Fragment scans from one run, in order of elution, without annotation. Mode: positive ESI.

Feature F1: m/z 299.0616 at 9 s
299.065 100
285.028 98
268.998 47
221.151 50
221.130 22
91.058 34
85.993 22
73.047 29

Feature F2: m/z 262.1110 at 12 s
239.095 100
221.085 12
91.058 48
73.047 47
55.967 4

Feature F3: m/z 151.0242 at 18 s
151.024 100
146.029 16
133.106 22
128.020 31
123.081 19
118.886 14
117.967 40
109.102 18
109.065 21
107.086 17
100.025 28
95.086 21
72.976 13

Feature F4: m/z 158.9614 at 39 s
131.060 20
126.009 7
118.002 29
117.003 95
116.966 15
116.005 40
108.996 14
107.998 37
107.000 19
87.002 7
86.004 8
81.017 38
79.022 48
61.011 100

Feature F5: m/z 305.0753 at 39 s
305.075 38
229.012 57
220.023 41
218.044 47
202.996 33
201.016 33
190.996 29
177.017 100
176.033 54
175.001 82
173.022 21
159.006 100
156.991 27
132.991 33

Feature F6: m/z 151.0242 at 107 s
151.024 80
146.030 27
128.020 100
118.035 24
110.009 14
105.004 26
100.025 48
70.099 11
68.983 24
61.018 14

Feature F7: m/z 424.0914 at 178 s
424.092 93
378.104 16
311.036 5
274.011 5
202.999 100
195.050 97
187.975 77
170.019 8
143.008 17
81.117 4
62.982 26

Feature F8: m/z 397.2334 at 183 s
309.175 5
303.348 5
303.313 5
74.097 100
57.070 12

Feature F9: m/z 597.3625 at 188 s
444.316 14
371.229 12
345.922 5
223.140 11
151.183 5
104.091 5
74.097 100

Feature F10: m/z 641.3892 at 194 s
488.342 11
415.251 12
133.086 4
89.060 4
74.097 100
57.071 6

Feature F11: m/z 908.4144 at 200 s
336.138 5
318.131 100
303.346 5
303.310 5
277.255 4
274.141 13
216.960 8
216.935 18
208.058 7

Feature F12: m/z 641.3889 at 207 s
488.341 11
415.255 11
217.066 13
217.041 4
89.060 5
74.097 100
57.071 5

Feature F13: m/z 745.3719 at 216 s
355.201 100
212.128 17
144.081 27

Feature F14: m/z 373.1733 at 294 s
373.171 11
350.155 6
332.147 100
303.333 11
58.922 6

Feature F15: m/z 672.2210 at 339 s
426.064 18
346.037 69
344.021 17
329.011 100
303.317 8
303.031 11
302.023 29
301.015 73
259.990 5
248.094 27
220.099 8
207.068 5

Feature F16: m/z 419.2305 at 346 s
346.142 6
149.024 15
85.101 6
74.097 100
71.086 15
57.071 19

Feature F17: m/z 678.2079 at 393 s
678.203 13
635.167 19
538.110 7
376.184 6
374.167 6
370.035 100
360.152 5
348.190 7
331.164 5
326.993 9
138.053 6

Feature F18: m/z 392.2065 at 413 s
319.118 21
251.091 11
181.050 23
165.054 13
74.097 100
69.034 7
57.071 9

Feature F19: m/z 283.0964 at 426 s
283.097 100
268.978 11
89.060 8
86.098 4
60.957 4

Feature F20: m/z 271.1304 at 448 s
271.183 24
271.158 4
271.130 100
271.092 5
271.060 37

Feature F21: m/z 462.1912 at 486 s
389.102 77
255.065 87
255.035 4
107.050 16
74.097 100
57.071 9

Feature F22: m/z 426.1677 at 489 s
353.078 17
335.067 6
255.042 49
74.097 100
57.071 10

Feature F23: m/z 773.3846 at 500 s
773.385 100
686.604 5
602.290 7
572.283 5
506.259 8
419.226 56
303.323 15
248.136 6
247.105 7
85.121 4
68.038 4
60.901 4
57.947 4

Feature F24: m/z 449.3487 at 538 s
376.259 100
302.186 8
293.186 4
74.097 97
57.071 11

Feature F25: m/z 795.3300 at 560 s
749.325 7
727.343 100
630.289 13
584.284 16
541.242 6
513.247 4
474.200 11
460.216 6
413.177 6
391.195 16
294.143 8
160.035 5

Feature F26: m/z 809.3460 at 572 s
763.334 6
741.358 100
677.732 5
630.289 13
584.285 15
496.217 8
474.202 6
405.212 20
377.148 5
363.163 6
303.329 7
294.143 11
205.094 6
141.181 5

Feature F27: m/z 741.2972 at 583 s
630.287 100
584.283 54
541.240 24
474.202 55
405.211 45
377.151 23
343.008 46
303.321 26
299.017 30
294.143 42
278.037 18
217.960 57
217.934 22
205.096 17

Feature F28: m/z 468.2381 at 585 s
395.151 5
328.793 5
303.332 9
218.122 10
218.098 12
170.813 5
125.943 5
74.097 100
57.071 9

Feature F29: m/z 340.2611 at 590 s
193.196 5
155.047 7
153.929 4
98.985 44
74.097 100
61.947 4
57.071 7

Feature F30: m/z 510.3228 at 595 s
350.324 6
332.278 6
307.834 5
303.343 8
256.324 7
90.978 11
81.009 6
74.097 100
57.071 12

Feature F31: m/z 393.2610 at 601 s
393.260 100
365.137 15
282.847 6
225.246 6
191.070 8

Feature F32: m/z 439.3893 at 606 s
349.274 10
348.291 7
334.799 5
331.261 5
303.316 5
217.965 18
126.150 4
74.097 100
72.979 4
57.071 11

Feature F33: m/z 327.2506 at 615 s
327.249 100
118.031 8
95.086 5
95.016 86
90.977 4
83.086 4
81.070 4
77.006 34
69.070 4
67.055 4

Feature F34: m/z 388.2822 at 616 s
388.284 100
303.319 4
300.988 3
252.876 4
184.889 15
123.081 3
74.097 11

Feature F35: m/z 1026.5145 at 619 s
636.312 23
618.301 5
596.320 7
451.244 11
436.180 4
429.261 33
419.217 24
397.235 100
240.022 5
214.045 14
213.037 11
202.045 15
174.050 16
172.034 5

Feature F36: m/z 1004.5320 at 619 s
936.545 100
636.312 20
607.394 6
453.225 8
429.261 22
427.244 8
409.235 23
397.235 25
381.240 7
345.203 10
214.045 12
213.037 12
209.042 11
174.050 10

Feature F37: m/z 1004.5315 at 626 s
936.543 100
636.312 25
453.224 10
451.242 9
429.261 38
427.247 11
409.235 25
397.236 35
381.242 9
345.203 16
214.045 20
213.037 16
209.042 14
174.050 20

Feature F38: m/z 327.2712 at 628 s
327.271 16
118.032 14
109.032 5
95.016 100
77.006 39
69.070 4

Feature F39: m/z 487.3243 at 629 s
487.326 100
429.318 21
303.343 5
303.309 4
291.733 4
217.237 13
217.211 6
168.973 3
129.850 3
99.125 3

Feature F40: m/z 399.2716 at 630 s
399.269 100
395.166 3
315.156 15
160.949 3
83.949 3
81.957 4
74.097 5
57.071 4

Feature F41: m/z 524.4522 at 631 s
303.314 5
252.877 10
184.889 11
74.097 100
57.070 8

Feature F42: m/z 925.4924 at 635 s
925.489 100
905.500 6
893.455 8
781.413 11
613.902 6
557.049 5
449.250 11
371.111 5
327.193 7
270.123 7
218.109 6
113.060 7

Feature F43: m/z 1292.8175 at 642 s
1224.831 100
1206.826 6
1196.828 4
1134.724 37
1112.740 21
1084.744 10
646.428 4
136.088 4

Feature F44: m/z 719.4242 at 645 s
719.421 100
660.276 10
659.267 11
574.241 11
313.923 7
295.045 9
220.138 14
220.115 12
72.930 6
59.912 6

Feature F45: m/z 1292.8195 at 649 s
1224.831 100
1206.816 5
1196.839 4
1134.724 36
1112.743 20
1084.741 9
136.088 5

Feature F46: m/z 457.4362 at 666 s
401.223 14
345.160 8
303.340 7
303.307 4
289.098 4
216.891 25
172.013 5
171.014 10
74.097 100
57.070 10

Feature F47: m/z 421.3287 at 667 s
421.328 100
303.346 10
303.308 10
289.053 7
100.977 6
74.097 37

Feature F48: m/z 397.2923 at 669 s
397.290 100
303.340 6
216.814 13
216.787 12

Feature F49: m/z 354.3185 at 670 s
313.291 19
147.083 19
131.089 51
117.073 64
107.053 19
95.016 84
93.037 60
91.058 23
79.022 61
77.006 46
75.027 54
71.086 22
61.011 100
57.071 17

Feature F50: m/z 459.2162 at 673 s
459.215 100
391.431 3
345.681 3
310.267 3
303.345 4
303.311 4
173.890 3
74.098 4
59.038 3
51.023 4

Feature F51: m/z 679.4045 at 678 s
679.412 100
661.392 55
643.380 4
603.382 4
585.370 5
567.367 7
559.381 4
527.335 3
487.302 8
465.282 18
447.271 27
429.263 3

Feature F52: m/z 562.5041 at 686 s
303.324 8
216.891 21
74.097 100
64.978 6
57.070 8

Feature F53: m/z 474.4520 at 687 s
303.312 19
206.919 6
135.003 21
106.930 5
74.097 100
57.071 10

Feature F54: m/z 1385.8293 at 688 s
693.418 100
675.408 41
581.381 4
501.319 4
479.298 9
461.287 11

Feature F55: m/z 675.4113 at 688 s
675.404 100
657.395 9
581.376 5
563.370 4
483.305 8
461.287 18
443.278 18
415.340 2
377.264 5
321.241 4
241.955 2
75.056 3
75.044 4
57.926 2

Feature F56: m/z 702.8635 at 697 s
362.925 6
226.952 100
158.964 58
90.977 65

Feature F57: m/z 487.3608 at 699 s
487.362 100
303.339 5
216.796 20
216.770 9
74.935 3
64.978 23

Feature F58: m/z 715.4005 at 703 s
715.399 100
697.389 13
389.465 6
303.316 13
169.906 6
64.978 6

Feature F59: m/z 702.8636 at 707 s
362.926 6
226.952 100
158.964 57
90.977 71

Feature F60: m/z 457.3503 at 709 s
457.347 100
403.698 4
303.322 12
172.014 6
171.014 7

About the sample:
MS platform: Q Exactive HF
Preparation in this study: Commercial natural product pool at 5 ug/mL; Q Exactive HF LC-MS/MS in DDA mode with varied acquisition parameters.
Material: commercial natural products pool
Method: DDA, AGC target 1E5
Dose: 5 ug/mL
Title: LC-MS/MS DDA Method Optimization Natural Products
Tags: Natural compounds, Parameters, DDA
